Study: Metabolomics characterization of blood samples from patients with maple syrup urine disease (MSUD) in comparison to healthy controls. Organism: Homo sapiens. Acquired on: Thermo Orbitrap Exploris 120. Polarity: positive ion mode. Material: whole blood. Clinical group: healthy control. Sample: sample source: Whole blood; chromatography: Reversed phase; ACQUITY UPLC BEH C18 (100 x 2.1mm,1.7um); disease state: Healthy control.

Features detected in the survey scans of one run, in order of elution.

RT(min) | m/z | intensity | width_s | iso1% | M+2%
0.43 | 81.0142 | 2.9e5 | 2 | - | -
0.43 | 426.9008 | 2.9e5 | 2 | 45 | 46
0.43 | 312.9204 | 2.8e5 | 2 | - | -
0.43 | 401.9397 | 2.5e5 | 2 | - | -
0.43 | 432.8938 | 2.4e5 | 2 | - | -
0.43 | 284.9255 | 2.3e5 | 2 | - | -
0.43 | 179.0036 | 2.3e5 | 3 | - | -
0.43 | 140.0020 | 2.0e5 | 2 | - | -
0.43 | 256.9818 | 2.0e5 | 2 | - | -
0.43 | 513.8872 | 1.9e5 | 2 | - | -
0.43 | 530.8615 | 1.7e5 | 2 | - | -
0.43 | 100.0329 | 1.6e5 | 2 | - | -
0.43 | 318.9137 | 1.6e5 | 2 | - | -
0.43 | 268.9481 | 1.5e5 | 2 | - | -
0.43 | 320.9466 | 1.4e5 | 2 | - | -
0.43 | 191.0225 | 1.3e5 | 2 | - | -
0.43 | 590.8474 | 1.1e5 | 1 | - | -
0.43 | 364.9190 | 1.1e6 | 3 | 13 | 16
0.43 | 362.8861 | 1.0e6 | 3 | - | -
0.43 | 416.9164 | 9.2e5 | 2 | 37 | 34
0.43 | 204.2201 | 5.9e5 | 4 | - | -
0.43 | 380.8966 | 5.3e5 | 2 | - | -
0.43 | 344.8755 | 4.9e5 | 3 | - | -
0.43 | 130.0864 | 4.0e5 | 3 | - | -
0.43 | 236.9211 | 3.8e5 | 3 | - | -
0.43 | 255.9441 | 3.5e5 | 3 | - | -
0.43 | 588.8139 | 3.1e5 | 2 | - | -
0.43 | 556.8589 | 3.0e5 | 2 | 46 | -
0.43 | 474.8334 | 2.9e5 | 2 | - | -
0.43 | 203.2180 | 2.6e5 | 1 | - | -
0.43 | 399.9069 | 2.6e5 | 2 | - | -
0.43 | 203.2293 | 2.6e5 | 4 | - | -
0.43 | 252.9716 | 2.5e5 | 2 | - | -
0.43 | 512.8864 | 2.3e5 | 2 | - | -
0.43 | 332.9641 | 2.2e5 | 2 | - | -
0.43 | 306.9665 | 2.1e5 | 2 | - | -
0.43 | 305.9698 | 1.9e5 | 2 | - | -
0.43 | 403.9372 | 1.3e5 | 2 | - | -
0.44 | 244.2495 | 3.9e5 | 4 | - | -
0.44 | 398.9184 | 3.4e5 | 1 | - | -
0.44 | 300.9160 | 2.0e5 | 2 | - | -
0.44 | 335.9116 | 1.4e5 | 2 | - | -
0.44 | 284.9383 | 7.8e5 | 2 | - | -
0.44 | 268.9604 | 7.6e5 | 2 | 23 | 30
0.44 | 282.9052 | 6.1e5 | 2 | - | -
0.44 | 170.9577 | 5.0e5 | 2 | - | -
0.44 | 298.8788 | 3.3e5 | 2 | - | -
0.44 | 396.8852 | 3.0e5 | 1 | - | -
0.44 | 282.9010 | 3.0e5 | 1 | - | -
0.44 | 414.8956 | 2.8e5 | 1 | - | -
0.44 | 464.8730 | 2.7e5 | 1 | - | -
0.44 | 152.9471 | 1.3e6 | 2 | - | -
0.44 | 266.9275 | 9.0e5 | 2 | - | -
0.44 | 350.8884 | 8.5e5 | 2 | 16 | 22
0.44 | 418.8763 | 8.3e5 | 2 | 16 | -
0.44 | 502.8385 | 7.8e5 | 2 | 21 | 27
0.44 | 334.9150 | 6.5e5 | 2 | - | -
0.44 | 486.8628 | 6.3e5 | 2 | - | -
0.44 | 518.8139 | 5.9e5 | 2 | - | -
0.44 | 154.9801 | 5.3e5 | 2 | - | -
0.44 | 470.8874 | 4.2e5 | 2 | - | -
0.44 | 366.8660 | 4.2e5 | 1 | - | -
0.44 | 402.9013 | 4.0e5 | 2 | - | -
0.44 | 136.9696 | 3.2e5 | 2 | - | -
0.44 | 420.9004 | 2.8e5 | 1 | - | -
0.44 | 532.8582 | 2.7e5 | 1 | - | -
0.44 | 382.8403 | 2.6e5 | 1 | - | -
0.44 | 386.9248 | 2.6e5 | 1 | - | -
0.44 | 300.9114 | 2.5e5 | 1 | - | -
0.44 | 168.9211 | 2.4e5 | 2 | - | -
0.44 | 480.8470 | 2.4e5 | 1 | - | -
0.44 | 768.7705 | 1.9e5 | 1 | - | -
0.44 | 231.0653 | 1.4e5 | 2 | - | -
0.44 | 516.8825 | 1.2e5 | 1 | - | -
0.45 | 204.9570 | 1.4e6 | 2 | - | -
0.45 | 638.8124 | 6.1e5 | 1 | - | -
0.45 | 425.2146 | 5.8e5 | 5 | - | -
0.45 | 434.8509 | 5.8e5 | 2 | - | -
0.45 | 570.8251 | 5.6e5 | 2 | - | -
0.45 | 554.8501 | 5.5e5 | 2 | - | -
0.45 | 706.7996 | 5.2e5 | 1 | - | -
0.45 | 318.9373 | 4.8e5 | 2 | - | -
0.45 | 238.9028 | 4.7e5 | 2 | - | -
0.45 | 586.8005 | 4.6e5 | 1 | - | -
0.45 | 654.7874 | 4.2e5 | 2 | - | -
0.45 | 622.8372 | 4.1e5 | 1 | - | -
0.45 | 738.7482 | 3.4e5 | 2 | - | -
0.45 | 450.8273 | 3.0e5 | 1 | - | -
0.45 | 670.7619 | 2.9e5 | 1 | - | -
0.45 | 602.7759 | 2.7e5 | 1 | - | -
0.45 | 538.8748 | 2.5e5 | 1 | - | -
0.45 | 640.8090 | 1.9e5 | 1 | - | -
0.45 | 488.8590 | 1.9e5 | 1 | - | -
0.45 | 308.8884 | 1.8e5 | 1 | - | -
0.45 | 572.8220 | 1.8e5 | 1 | - | -
0.45 | 436.8475 | 1.8e5 | 1 | - | -
0.45 | 600.8465 | 1.6e5 | 1 | - | -
0.45 | 786.7475 | 1.4e5 | 1 | - | -
0.45 | 454.9123 | 1.3e5 | 1 | - | -
0.45 | 388.8569 | 1.5e6 | 2 | - | -
